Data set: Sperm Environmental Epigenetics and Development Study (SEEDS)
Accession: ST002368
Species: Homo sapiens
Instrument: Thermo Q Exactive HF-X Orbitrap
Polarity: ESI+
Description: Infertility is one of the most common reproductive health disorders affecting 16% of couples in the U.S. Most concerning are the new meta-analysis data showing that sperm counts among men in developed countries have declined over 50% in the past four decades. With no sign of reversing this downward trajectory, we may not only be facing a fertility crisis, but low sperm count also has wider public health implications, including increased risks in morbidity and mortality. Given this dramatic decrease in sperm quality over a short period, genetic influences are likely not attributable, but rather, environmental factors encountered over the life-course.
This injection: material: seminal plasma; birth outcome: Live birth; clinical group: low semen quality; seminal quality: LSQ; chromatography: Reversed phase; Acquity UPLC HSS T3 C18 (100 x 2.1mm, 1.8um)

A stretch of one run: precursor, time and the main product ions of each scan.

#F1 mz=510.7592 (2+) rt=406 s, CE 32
{72.081;27.3% 84.044;31.1% 84.081;18.2% 86.097;32.8% 110.071;81.4% 120.081;30.2% 129.102;18.2% 136.075;21.4% 156.077;93.2% 217.133;47.7% 235.119;70.7% 239.153;17.6% 242.114;16.9% 253.130;97.5% 416.262;77.0% 429.726;32.1% 430.226;16.3% 438.733;100.0% 439.237;36.0% 531.288;26.2% 632.336;47.4% 779.409;32.8%}

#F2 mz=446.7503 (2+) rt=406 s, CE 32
{70.065;92.3% 86.096;12.1% 98.060;5.5% 110.072;11.2% 126.056;8.1% 167.119;6.7% 181.115;28.0% 195.113;27.0% 213.124;44.1% 229.642;7.4% 243.639;90.2% 244.142;13.5% 292.165;100.0% 292.669;19.5% 310.177;9.9% 340.689;16.6% 361.223;8.4% 389.219;55.0% 390.226;6.8% 486.267;11.0% 583.327;7.5% 680.374;8.9%}

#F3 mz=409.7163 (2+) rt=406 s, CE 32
{70.065;100.0% 84.044;57.6% 84.080;46.2% 86.096;70.4% 110.072;78.4% 129.102;54.2% 208.884;40.6% 217.063;75.0% 222.130;45.4% 354.393;42.8% 368.413;76.9%}

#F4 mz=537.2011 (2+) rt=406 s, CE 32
{84.044;45.3% 84.081;31.1% 86.096;42.9% 87.055;7.4% 88.040;7.9% 101.071;16.0% 102.055;11.4% 105.066;8.1% 110.071;100.0% 115.050;9.4% 120.081;12.6% 129.102;28.0% 130.067;10.1% 136.076;15.5% 147.077;10.6% 201.122;18.1% 460.282;7.1% 473.891;6.5% 527.755;7.1% 628.295;7.1% 681.981;15.5% 682.317;11.4%}

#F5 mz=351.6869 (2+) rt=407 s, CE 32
{69.590;16.6% 72.081;100.0% 86.096;45.4% 87.055;20.8% 110.071;17.4% 128.072;34.1% 133.062;87.6% 202.877;19.4% 215.103;15.7% 218.868;31.2% 220.887;15.3% 241.082;25.3% 259.093;41.1% 275.138;39.8% 315.195;18.1% 319.161;16.4% 336.933;28.7% 354.159;28.8% 372.183;33.3%}

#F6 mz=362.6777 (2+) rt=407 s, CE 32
{72.081;2.3% 84.044;2.8% 86.096;19.2% 120.081;93.2% 121.084;6.6% 130.050;23.4% 233.166;2.7% 243.134;19.0% 249.123;100.0% 250.126;11.5% 259.157;5.0% 287.149;5.4% 353.191;2.5%}

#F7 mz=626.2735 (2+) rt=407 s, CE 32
{101.071;25.8% 110.071;100.0% 129.102;16.5% 132.102;16.5% 164.119;7.6% 201.124;50.7% 209.139;18.6% 229.117;9.7% 237.135;13.3% 245.187;7.5% 473.705;12.2% 566.749;6.8% 626.279;40.5% 709.699;7.7% 710.026;10.2% 710.339;7.8% 715.378;8.7% 715.708;9.5% 752.385;18.1% 752.716;22.6% 753.047;12.6% 753.380;7.4%}

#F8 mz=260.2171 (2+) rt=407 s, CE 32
{58.065;8.6% 60.081;9.5% 84.080;8.2% 85.028;100.0% 86.096;16.7% 99.079;6.0% 112.112;14.2% 120.081;17.9% 168.923;6.4% 183.910;6.7% 185.925;6.8% 201.112;31.0% 201.659;34.1% 202.158;8.1% 203.936;7.7% 210.173;12.5% 213.921;4.2% 213.956;8.6% 227.934;8.5% 231.966;5.2% 233.161;4.4% 251.705;16.5%}

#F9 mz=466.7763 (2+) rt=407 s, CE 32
{70.029;11.6% 70.065;6.4% 84.044;12.8% 84.081;12.4% 86.096;30.6% 87.055;12.1% 88.039;14.7% 110.071;34.8% 129.102;13.1% 136.076;18.8% 141.065;5.6% 156.076;11.5% 158.093;12.3% 186.087;7.9% 201.126;12.9% 247.108;9.9% 409.752;6.0% 455.252;15.5% 458.261;14.4% 460.278;16.2% 466.778;100.0% 634.375;9.1%}

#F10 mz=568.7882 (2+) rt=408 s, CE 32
{84.045;49.1% 84.081;35.1% 86.096;48.7% 101.071;20.6% 110.072;100.0% 113.070;13.6% 120.081;46.0% 129.102;51.5% 136.076;25.4% 147.078;9.6% 156.076;27.3% 197.128;15.8% 201.123;26.2% 212.140;38.3% 240.134;31.8% 494.215;11.6% 623.297;11.8% 669.301;10.0% 760.377;10.3% 798.365;19.3% 897.432;24.5% 898.436;10.4%}

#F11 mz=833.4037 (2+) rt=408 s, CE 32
{129.102;17.1% 138.054;8.6% 157.098;5.2% 201.122;6.6% 204.090;4.0% 216.097;3.9% 224.103;5.1% 235.118;8.1% 332.193;4.9% 517.270;7.4% 721.348;9.9% 721.841;6.8% 751.386;16.0% 752.385;12.2% 752.723;4.8% 790.093;4.0% 790.397;5.9% 824.401;3.9% 824.882;4.7% 828.085;4.5% 828.428;4.5% 833.394;100.0%}

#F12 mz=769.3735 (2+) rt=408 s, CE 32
{110.071;11.1% 129.102;12.3% 157.098;7.5% 167.083;3.8% 185.092;5.6% 204.134;6.3% 207.124;3.8% 224.105;5.4% 235.118;8.0% 311.137;3.9% 389.214;8.3% 526.276;5.7% 623.327;21.0% 624.326;4.1% 657.316;26.0% 657.820;9.4% 760.371;4.9% 760.872;5.7% 769.378;100.0% 985.494;3.9% 1129.524;3.7% 1216.581;4.3%}
